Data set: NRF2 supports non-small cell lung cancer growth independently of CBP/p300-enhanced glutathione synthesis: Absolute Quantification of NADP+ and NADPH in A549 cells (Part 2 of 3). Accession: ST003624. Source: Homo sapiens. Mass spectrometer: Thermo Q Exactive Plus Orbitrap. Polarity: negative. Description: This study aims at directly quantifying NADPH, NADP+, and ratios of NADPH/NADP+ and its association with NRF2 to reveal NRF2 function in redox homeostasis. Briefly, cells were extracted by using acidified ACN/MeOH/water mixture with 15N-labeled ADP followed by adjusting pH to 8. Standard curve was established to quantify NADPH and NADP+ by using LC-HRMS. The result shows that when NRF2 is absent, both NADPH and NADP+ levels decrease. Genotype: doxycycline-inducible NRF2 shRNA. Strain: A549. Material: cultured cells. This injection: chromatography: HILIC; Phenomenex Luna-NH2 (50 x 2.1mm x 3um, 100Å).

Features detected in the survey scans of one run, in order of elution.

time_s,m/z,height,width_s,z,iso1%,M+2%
34,891.026,9.0e5,4,-,-,-
34,884.018,5.2e5,4,-,-,-
34,370.011,5.1e5,7,-,-,-
34,873.986,5.1e5,8,-,-,-
34,604.518,4.8e5,6,-,-,-
34,843.519,4.2e5,5,-,-,-
34,873.031,3.2e5,3,-,-,-
34,85.595,2.1e5,5,-,-,-
34,61.227,1.8e6,2,-,-,-
34,780.002,1.8e6,6,2,56,-
34,768.524,1.6e6,5,-,-,-
34,761.013,1.2e6,5,-,-,-
34,79.452,1.2e6,3,-,-,-
34,709.023,1.2e6,9,-,-,-
34,802.017,1.1e6,4,-,-,-
34,657.499,1.1e6,7,-,-,-
34,616.498,9.4e5,8,-,-,-
34,744.014,9.4e5,4,-,-,-
34,862.005,9.3e5,5,-,-,-
34,567.028,9.2e5,9,-,-,-
34,831.036,8.9e5,5,-,-,-
34,649.032,7.9e5,8,-,-,-
34,850.525,7.6e5,6,2,70,-
34,96.759,7.5e5,8,-,-,-
34,85.030,6.3e5,4,-,-,-
34,673.030,5.9e5,8,-,-,-
34,311.169,5.3e5,2,-,-,-
34,241.093,5.0e5,4,-,-,-
34,691.191,3.7e5,8,-,-,-
34,465.018,2.8e5,3,-,-,-
34,319.039,2.5e5,2,-,-,-
34,725.988,2.4e5,5,-,-,-
34,783.027,1.8e6,7,1,27,-
34,727.523,1.5e6,5,-,-,-
34,704.111,1.4e6,3,1,25,-
34,261.059,1.2e6,5,-,-,-
34,354.016,1.2e6,10,-,-,-
34,575.497,1.2e6,4,-,-,-
34,493.995,1.0e6,10,-,-,-
34,843.017,1.0e6,4,-,-,-
34,288.008,1.0e6,7,-,-,-
34,797.544,9.7e5,5,-,-,-
34,674.038,9.4e5,3,-,-,-
34,879.548,8.5e5,2,2,147,-
34,153.017,8.4e5,5,-,-,-
34,715.542,7.9e5,4,-,-,-
34,281.249,7.9e5,2,-,-,-
34,786.114,7.8e5,4,-,-,-
34,447.271,7.2e5,3,-,-,-
34,821.505,7.0e5,4,-,-,-
34,117.260,5.6e5,7,-,-,-
34,518.022,5.4e5,6,-,-,-
34,691.493,4.4e5,8,-,-,-
34,751.483,3.9e5,6,-,-,-
34,447.036,3.8e5,6,-,-,-
34,211.082,3.3e5,5,-,-,-
34,867.021,2.8e5,4,-,-,-
34,696.005,2.8e5,5,-,-,-
34,73.003,2.5e5,5,-,-,-
34,577.551,2.4e5,6,-,-,-
34,68.783,2.2e5,6,-,-,-
34,131.091,1.0e6,4,-,-,-
34,608.989,9.6e5,9,-,-,-
34,749.033,8.3e5,5,-,-,-
34,865.030,7.8e5,5,-,-,-
34,101.025,7.0e5,5,-,-,-
34,703.013,6.7e5,4,-,-,-
34,790.035,6.6e5,6,2,59,-
34,119.035,4.8e5,5,-,-,-
34,708.032,4.6e5,6,-,-,-
34,613.004,3.4e5,6,-,-,-
34,609.489,3.4e5,9,-,-,-
34,343.063,3.1e5,4,-,-,-
34,95.014,3.0e5,2,-,-,-
35,419.240,1.4e6,2,-,-,-
35,310.151,1.3e6,3,-,-,-
35,89.025,1.2e6,5,-,-,-
35,583.246,6.2e5,2,-,-,-
35,744.516,3.4e5,3,-,-,-
35,575.998,1.8e6,9,-,-,-
35,161.046,8.1e5,6,-,-,-
35,501.242,7.7e5,2,-,-,-
35,665.249,4.9e5,2,-,-,-
35,662.011,4.6e5,5,-,-,-
35,649.990,1.5e6,2,-,-,-
35,560.979,1.3e6,14,-,-,-
35,128.005,1.2e6,23,-,-,-
35,440.998,1.2e6,12,-,-,-
35,436.020,1.2e6,10,-,-,-
35,645.520,1.1e6,5,-,-,-
35,750.982,1.1e6,5,-,-,-
35,690.992,9.9e5,3,-,-,-
35,76.258,9.1e5,9,-,-,-
35,709.980,8.9e5,8,-,-,-
35,791.984,8.6e5,3,-,-,-
35,403.083,8.6e5,5,-,-,-
35,605.004,8.4e5,10,-,-,-
35,731.993,8.1e5,3,-,-,-
35,386.993,8.0e5,6,-,-,-
35,791.026,7.5e5,6,-,-,-
35,888.991,7.0e5,7,-,-,-
35,772.995,6.8e5,6,-,-,-
35,362.081,6.5e5,4,-,-,-
35,294.069,6.4e5,3,-,-,-
35,720.514,6.3e5,7,-,-,-
35,731.035,6.1e5,8,-,-,-
35,785.016,6.1e5,6,-,-,-
35,635.015,5.7e5,9,-,-,-
35,323.096,5.7e5,4,-,-,-
35,897.505,4.5e5,10,-,-,-
35,129.006,4.4e5,17,-,-,-
35,703.514,4.3e5,4,-,-,-
35,553.990,4.3e5,12,-,-,-
35,831.538,4.3e5,5,-,-,-
35,616.999,4.2e5,9,-,-,-
35,781.005,3.9e5,2,-,-,-
35,650.492,3.8e5,4,-,-,-
35,690.095,3.7e5,4,-,-,-
35,137.761,3.6e5,7,-,-,-
35,82.114,2.2e5,7,-,-,-
36,553.013,1.2e6,10,1,27,-
36,533.993,1.2e6,9,2,52,-
36,444.085,9.7e5,4,-,-,-
36,225.062,9.3e5,4,-,-,-
36,806.988,9.0e5,9,-,-,-
36,679.010,8.9e5,6,-,-,-
36,739.503,8.5e5,7,-,-,-
36,458.077,8.2e5,2,-,-,-
36,526.088,7.1e5,4,-,-,-
36,638.010,6.9e5,5,-,-,-
36,832.985,6.4e5,3,2,55,-
36,687.010,6.2e5,6,-,-,-
36,540.080,5.8e5,2,-,-,-
36,891.529,5.8e5,5,-,-,-
36,308.031,5.8e5,9,-,-,-
36,376.072,5.5e5,5,-,-,-
36,826.017,4.9e5,2,-,-,-
36,597.008,4.8e5,5,-,-,-
36,304.990,4.7e5,5,-,-,-
36,452.014,3.6e5,5,-,-,-
36,226.028,3.2e5,8,-,-,-
36,63.891,2.9e5,4,-,-,-
36,73.003,2.3e5,4,-,-,-
36,721.016,1.8e5,3,-,-,-
36,510.026,1.6e6,10,-,-,-
36,212.065,1.3e6,4,-,-,-
36,642.982,1.2e6,10,-,-,-
36,698.501,9.9e5,7,-,-,-
36,375.015,7.2e5,10,-,-,-
36,280.078,7.0e5,4,-,-,-
36,563.014,6.1e5,5,-,-,-
36,628.023,5.7e5,6,-,-,-
36,222.062,5.5e5,5,-,-,-
36,608.091,4.3e5,4,-,-,-
36,792.485,3.5e5,5,-,-,-
36,860.996,3.2e5,3,-,-,-
36,653.989,2.6e5,3,-,-,-
36,116.072,1.6e6,4,-,-,-
36,180.060,8.1e5,4,-,-,-
36,61.988,1.9e5,4,-,-,-
37,198.075,1.7e6,4,-,-,-
37,227.202,5.9e5,2,-,-,-
37,469.057,1.1e6,9,-,-,-
37,223.035,8.0e5,10,-,-,-
37,223.002,4.3e5,5,-,-,-
37,126.996,3.1e5,2,-,-,-
37,60.020,1.7e5,2,-,-,-
37,724.985,1.0e6,10,-,-,-
37,688.078,9.6e5,4,1,22,-
37,770.083,6.9e5,3,-,-,-
37,197.063,5.4e5,3,-,-,-
37,574.088,4.3e5,2,-,-,-
37,279.066,3.6e5,3,-,-,-
37,577.008,3.5e5,4,-,-,-
37,822.980,3.3e5,2,-,-,-
37,600.027,2.3e5,3,-,-,-
37,428.053,2.2e5,3,-,-,-
37,510.057,2.2e5,2,-,-,-
37,410.081,8.9e5,3,-,-,-
37,328.078,8.3e5,2,-,-,-
37,492.084,7.3e5,2,-,-,-
37,148.044,5.2e5,2,-,-,-
37,140.992,3.6e5,4,-,-,-
37,394.054,3.1e5,2,-,-,-
37,294.120,2.9e5,3,-,-,-
38,141.030,1.1e6,5,-,-,-
38,230.047,8.3e5,3,-,-,-
38,347.022,4.2e5,14,-,-,-
38,223.038,3.2e5,2,-,-,-
38,312.050,2.7e5,2,-,-,-
38,564.065,2.3e5,2,-,-,-
38,310.115,2.0e5,1,-,-,-
38,218.130,2.0e5,2,-,-,-
38,606.076,1.2e6,4,1,23,-
38,203.083,7.8e5,2,-,-,-
38,210.008,7.7e5,18,1,24,-
38,622.070,6.6e5,2,-,-,-
38,155.033,5.0e5,13,-,-,-
38,144.025,4.2e5,12,-,-,-
38,450.981,4.0e5,5,-,-,-
38,417.057,3.9e5,2,-,-,-
38,443.073,3.5e5,4,-,-,-
38,482.061,3.4e5,2,-,-,-
38,525.076,2.9e5,3,-,-,-
38,268.104,2.7e5,2,-,-,-
38,346.049,2.4e5,2,-,-,-
38,712.039,2.3e5,2,-,-,-
38,63.891,2.3e5,2,-,-,-
38,592.058,2.0e5,3,-,-,-
38,374.042,1.7e5,2,-,-,-
38,294.058,1.6e6,2,-,-,-
38,376.061,1.5e6,2,-,-,-
38,540.066,8.3e5,2,-,-,-
38,668.979,7.8e5,9,-,-,-
38,285.086,5.1e5,2,-,-,-
38,704.077,4.5e5,3,-,-,-
38,79.452,4.5e5,2,-,-,-
38,814.988,3.8e5,10,-,-,-
38,326.141,3.7e5,2,-,-,-
38,182.044,3.7e5,3,-,-,-
38,157.037,3.3e5,2,-,-,-
38,476.056,2.7e5,2,-,-,-
38,643.985,2.4e5,2,-,-,-
38,127.007,2.0e5,2,-,-,-
39,580.059,1.3e6,2,1,24,-
39,458.063,1.3e6,2,-,-,-
39,662.063,8.9e5,2,-,-,-
39,182.013,6.0e5,16,-,-,-
39,744.066,4.5e5,2,-,-,-
39,583.120,4.3e5,3,-,-,-
39,198.039,3.4e5,2,-,-,-
39,244.138,3.2e5,2,-,-,-
39,665.124,2.4e5,3,-,-,-
39,401.041,1.8e5,2,-,-,-
39,65.015,1.8e6,4,-,-,-
39,337.111,1.0e6,5,-,-,-
39,419.114,8.8e5,3,-,-,-
39,501.118,6.1e5,3,-,-,-
39,293.177,5.2e5,2,-,-,-
39,375.179,4.3e5,1,-,-,-
39,402.038,4.1e5,3,-,-,-
39,650.982,3.8e5,7,-,-,-
39,484.041,3.7e5,3,-,-,-
39,131.055,3.2e5,2,-,-,-
39,566.044,2.9e5,3,-,-,-
39,126.997,2.8e5,2,-,-,-
39,813.015,7.9e5,2,-,-,-
39,168.067,5.2e5,3,-,-,-
39,836.977,5.1e5,2,-,-,-
39,699.494,5.1e5,2,1,51,-
39,572.393,4.1e5,2,-,-,-
39,623.983,3.4e5,2,-,-,-
39,799.002,2.4e5,1,-,-,-
39,456.046,2.1e5,1,-,-,-
39,465.018,2.0e5,3,-,-,-
39,430.069,1.9e5,2,-,-,-
39,89.044,1.7e5,2,-,-,-
40,590.968,1.9e6,2,1,10,-
40,552.992,1.8e6,3,-,-,-
40,672.972,1.4e6,2,-,-,-
40,157.124,1.2e6,2,-,-,-
40,634.995,1.1e6,2,-,-,-
40,754.974,1.0e6,2,-,-,-
40,194.989,8.7e5,2,-,-,-
40,93.010,8.5e5,2,-,-,-
40,135.971,7.2e5,2,-,-,-
40,238.070,5.8e5,2,-,-,-
40,94.005,5.6e5,2,-,-,-
40,716.997,5.0e5,2,-,-,-
40,389.116,4.9e5,2,-,-,-
40,607.000,4.2e5,2,-,-,-
40,471.119,3.8e5,2,-,-,-
40,719.085,3.8e5,2,-,-,-
40,680.958,3.7e5,5,-,-,-
40,610.370,3.6e5,2,-,-,-
40,576.953,3.1e5,3,-,-,-
40,568.982,3.1e5,4,-,-,-
40,596.034,3.1e5,2,-,-,-
40,277.123,3.0e5,3,-,-,-
40,63.003,2.6e5,1,-,-,-
40,510.980,2.5e5,5,-,-,-
40,421.002,2.4e5,5,-,-,-
40,613.005,1.8e5,3,-,-,-
40,442.993,1.9e6,4,1,14,-
40,555.078,1.6e6,3,-,-,-
40,508.965,1.5e6,2,-,-,-
40,524.997,1.5e6,3,-,-,-
40,664.984,1.4e6,2,-,-,-
40,426.962,8.0e5,8,-,-,-
40,637.081,7.3e5,2,-,-,-
40,746.987,6.4e5,2,-,-,-
40,653.055,5.7e5,3,-,-,-
40,346.974,4.5e5,7,-,-,-
40,65.999,4.3e5,2,-,-,-
40,320.034,4.1e5,4,-,-,-
40,495.057,3.7e5,4,-,-,-
40,432.027,3.6e5,3,-,-,-
40,770.948,3.6e5,2,-,-,-
40,514.030,3.6e5,2,-,-,-
40,387.251,3.3e5,3,-,-,-
40,350.024,3.3e5,2,-,-,-
40,338.969,3.2e5,5,-,-,-
40,658.957,3.2e5,2,-,-,-
40,494.949,2.7e5,2,-,-,-
40,598.955,2.4e5,3,-,-,-
40,801.088,2.3e5,1,-,-,-
40,577.060,1.7e5,3,-,-,-
40,489.049,1.2e6,4,-,-,-
40,211.059,9.8e5,3,-,-,-
40,571.052,9.7e5,2,-,-,-
40,560.992,7.4e5,4,-,-,-
40,310.072,5.9e5,5,-,-,-
40,458.967,5.3e5,6,-,-,-
40,606.943,5.1e5,3,-,-,-
40,688.946,4.9e5,2,-,-,-
40,524.940,4.5e5,5,-,-,-
40,568.965,3.8e5,3,-,-,-
40,486.961,3.4e5,2,-,-,-
40,374.969,2.6e5,6,-,-,-
40,446.064,1.6e5,4,-,-,-
40,331.050,8.7e5,5,-,-,-
40,132.982,5.5e5,28,-,-,-
40,148.008,3.5e5,2,-,-,-
40,293.063,2.9e5,4,-,-,-
40,244.042,2.4e5,4,-,-,-
41,167.044,1.7e6,5,-,-,-
41,156.028,1.2e6,5,-,-,-
41,413.054,7.5e5,5,-,-,-
41,377.056,5.9e5,8,-,-,-
41,272.019,5.3e5,5,-,-,-
41,429.027,4.6e5,3,-,-,-
41,511.031,3.6e5,2,-,-,-
41,238.031,3.5e5,5,-,-,-
41,354.023,3.4e5,3,-,-,-
41,404.959,3.3e5,4,-,-,-
41,186.018,3.2e5,3,-,-,-
41,514.350,2.3e5,2,-,-,-
41,246.030,2.0e5,4,-,-,-
41,344.073,1.8e5,4,-,-,-
41,457.069,1.7e5,1,-,-,-
41,517.091,1.6e5,2,-,-,-
41,348.066,1.3e5,2,-,-,-
41,127.052,1.9e6,4,-,-,-
41,313.113,1.7e6,5,-,-,-
41,249.047,1.6e6,5,-,-,-
41,325.042,1.4e6,4,-,-,-
41,396.984,1.2e6,7,-,-,-
41,407.046,1.1e6,4,1,15,-
41,131.083,8.7e5,5,-,-,-
41,184.059,7.7e5,5,-,-,-
41,128.036,7.1e5,7,-,-,-
41,254.968,6.5e5,22,-,-,-
41,262.070,6.0e5,5,-,-,-
41,467.994,6.0e5,3,-,-,-
41,395.116,4.1e5,3,-,-,-
41,540.971,3.8e5,3,-,-,-
41,256.092,3.5e5,5,-,-,-
41,385.055,3.5e5,5,-,-,-
41,475.033,2.8e5,6,-,-,-
41,265.021,2.8e5,5,-,-,-
41,264.971,2.7e5,26,-,-,-
41,292.966,2.6e5,5,-,-,-
41,505.023,2.6e5,3,-,-,-
41,541.062,2.5e5,4,-,-,-
41,549.062,2.5e5,3,-,-,-
41,456.973,2.4e5,4,-,-,-
41,572.055,2.1e5,2,-,-,-
41,477.120,1.7e5,3,-,-,-
41,203.024,1.4e5,24,-,-,-
41,124.002,1.9e6,2,-,-,-
41,243.039,1.8e6,5,-,-,-
41,180.067,1.6e6,6,-,-,-
41,370.017,1.3e6,4,-,-,-
41,478.988,1.2e6,7,1,22,-
41,220.996,9.0e5,26,-,-,-
41,224.979,6.9e5,9,-,-,-
41,366.994,6.5e5,8,-,-,-
41,202.049,4.8e5,4,-,-,-
41,303.052,4.6e5,7,-,-,-
41,459.059,4.5e5,6,-,-,-
41,467.058,3.7e5,4,-,-,-
41,282.057,3.6e5,4,-,-,-
41,208.096,3.5e5,5,-,-,-
41,283.029,3.4e5,6,-,-,-
41,549.998,3.4e5,3,-,-,-
41,302.999,2.4e5,5,-,-,-
41,341.156,2.3e5,3,-,-,-
41,393.030,2.3e5,6,-,-,-
41,365.032,2.0e5,5,-,-,-
41,516.952,2.0e5,4,-,-,-
41,490.052,2.0e5,3,-,-,-
41,666.955,1.8e5,6,-,-,-
41,632.001,1.6e5,2,-,-,-
41,353.085,1.6e5,2,-,-,-
41,383.015,1.5e5,2,-,-,-
41,494.963,1.2e5,2,-,-,-
41,412.946,1.2e5,1,-,-,-
42,200.054,1.9e6,4,-,-,-
42,452.020,1.1e6,4,-,-,-
42,74.025,8.7e5,7,-,-,-
